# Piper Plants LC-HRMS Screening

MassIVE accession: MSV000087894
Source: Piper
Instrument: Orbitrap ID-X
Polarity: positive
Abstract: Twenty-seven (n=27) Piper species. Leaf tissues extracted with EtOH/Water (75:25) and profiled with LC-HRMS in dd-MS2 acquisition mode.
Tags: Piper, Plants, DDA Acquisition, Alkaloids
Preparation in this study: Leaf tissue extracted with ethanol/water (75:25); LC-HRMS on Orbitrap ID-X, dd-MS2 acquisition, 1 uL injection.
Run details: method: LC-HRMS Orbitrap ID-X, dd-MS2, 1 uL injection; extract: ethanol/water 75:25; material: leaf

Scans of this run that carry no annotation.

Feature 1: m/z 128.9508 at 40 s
55.9343:4 59.9985:3 68.9820:5 69.9337:6 69.9828:26 83.0145:16 86.9925:17 87.9934:78 100.0242:5 101.0252:41 105.0031:20 106.0040:100 119.0359:12 123.0137:3 124.0146:12

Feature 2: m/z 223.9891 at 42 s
68.9818:4 86.9924:7 96.1212:3 98.9774:20 116.9881:69 126.9726:10 134.9987:94 144.9831:43 153.0093:16 154.9675:9 162.9937:88 172.9782:42 190.9886:100 200.9728:12 218.9836:26

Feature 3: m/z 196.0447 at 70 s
51.9398:3 55.0539:3 80.9448:14 98.9554:16 116.9660:100 130.9817:6 142.9818:90 144.9974:5 150.0186:2 171.0131:6

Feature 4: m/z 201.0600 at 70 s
55.9345:17 69.9502:2 70.9580:2 72.9373:9 80.9452:11 90.9479:12 96.9378:8 98.9559:56 111.9844:4 113.9640:5 114.9486:20 116.9665:100 118.9431:3 124.9718:4 126.9510:13 128.9510:2 130.9827:5 131.9747:8 132.9590:15 137.9648:7 142.9825:62 144.9616:12 144.9981:9 155.9751:5 156.9979:2 171.0142:5

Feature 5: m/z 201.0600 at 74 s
55.0539:2 55.9342:28 56.9347:3 56.9421:2 69.9500:2 70.9575:2 72.9369:18 73.9452:2 80.9448:12 87.9604:2 90.9473:27 96.9373:8 98.9553:60 102.9477:3 107.9503:3 111.9839:3 113.9635:9 114.9480:31 114.9717:2 115.9795:3 116.9658:100 118.9425:4 126.9503:20 128.9503:2 130.9814:6 131.9738:8 132.9582:15 137.9641:10 142.9817:32 144.9610:17 144.9975:7 150.9690:2 155.9741:7

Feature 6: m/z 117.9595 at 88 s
58.0649:100 59.0727:63 59.9300:4 76.9327:7 94.9432:3

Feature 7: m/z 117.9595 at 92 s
58.0649:100 59.0727:63 59.9300:3 76.9327:6 94.9433:3

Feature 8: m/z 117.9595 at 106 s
58.0649:100 59.0727:64 59.9300:3 76.9326:7 94.9433:3

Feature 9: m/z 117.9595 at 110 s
58.0649:100 59.0727:61 59.9300:3 76.9327:6 94.9432:3

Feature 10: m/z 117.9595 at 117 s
58.0649:100 59.0727:62 59.9300:3 76.9327:6 94.9432:3

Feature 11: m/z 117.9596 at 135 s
58.0649:100 59.0727:61 59.9300:3 76.9327:6 94.9433:2

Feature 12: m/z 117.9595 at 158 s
58.0649:100 59.0727:62 59.9300:2 76.9327:5 94.9432:2

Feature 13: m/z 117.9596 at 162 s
58.0650:100 59.0728:62 59.9301:3 76.9328:5 94.9434:2

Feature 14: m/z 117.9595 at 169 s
58.0649:100 59.0727:64 59.9300:2 76.9327:4 91.0540:3

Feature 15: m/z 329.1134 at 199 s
160.8030:3 162.0659:4 231.9614:4 237.0657:11 255.0772:4 256.0845:59 265.0612:100

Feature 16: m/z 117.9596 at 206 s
58.0650:100 59.0728:63 59.9301:2 76.9328:4

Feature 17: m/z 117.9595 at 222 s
58.0649:100 59.0728:65 76.9327:3

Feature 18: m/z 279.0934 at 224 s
57.9347:3 86.0960:100 113.8696:5 149.0229:11 165.8855:5 167.0860:5 194.9579:3 219.0569:35 279.0939:13

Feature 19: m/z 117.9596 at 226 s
58.0649:100 59.0727:63 76.9327:3

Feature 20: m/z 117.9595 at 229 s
58.0653:100 59.0732:64 76.9333:4

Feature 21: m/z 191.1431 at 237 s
55.9342:53 72.9368:11 73.9446:11 80.9447:31 90.9472:9 96.9613:8 98.9553:54 105.9627:9 107.0853:8 113.9638:6 116.9660:100 128.9503:16 133.0282:11 139.9820:37

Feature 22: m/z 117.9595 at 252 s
58.0649:100 59.0727:64 76.9327:3

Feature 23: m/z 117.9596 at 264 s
58.0649:100 59.0727:63 76.9327:2

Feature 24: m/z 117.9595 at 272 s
58.0649:100 59.0727:63 76.9326:3

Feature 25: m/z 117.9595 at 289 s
58.0649:100 59.0727:63 76.9327:3

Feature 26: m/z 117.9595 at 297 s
58.0649:100 59.0727:64 76.9326:2

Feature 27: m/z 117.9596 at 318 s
58.0649:100 59.0727:63 76.9327:2

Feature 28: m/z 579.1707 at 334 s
104.0327:4 144.1327:5 177.8867:4 297.0784:65 327.0888:43 335.0930:10 339.0863:7 351.0888:61 363.0892:27 381.0996:100 381.1493:6 399.1107:13 400.2461:5 417.1195:6 451.3244:5

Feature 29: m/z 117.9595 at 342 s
58.0649:100 59.0727:63 76.9327:2

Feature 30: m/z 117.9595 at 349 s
58.0649:100 59.0727:63 76.9327:2
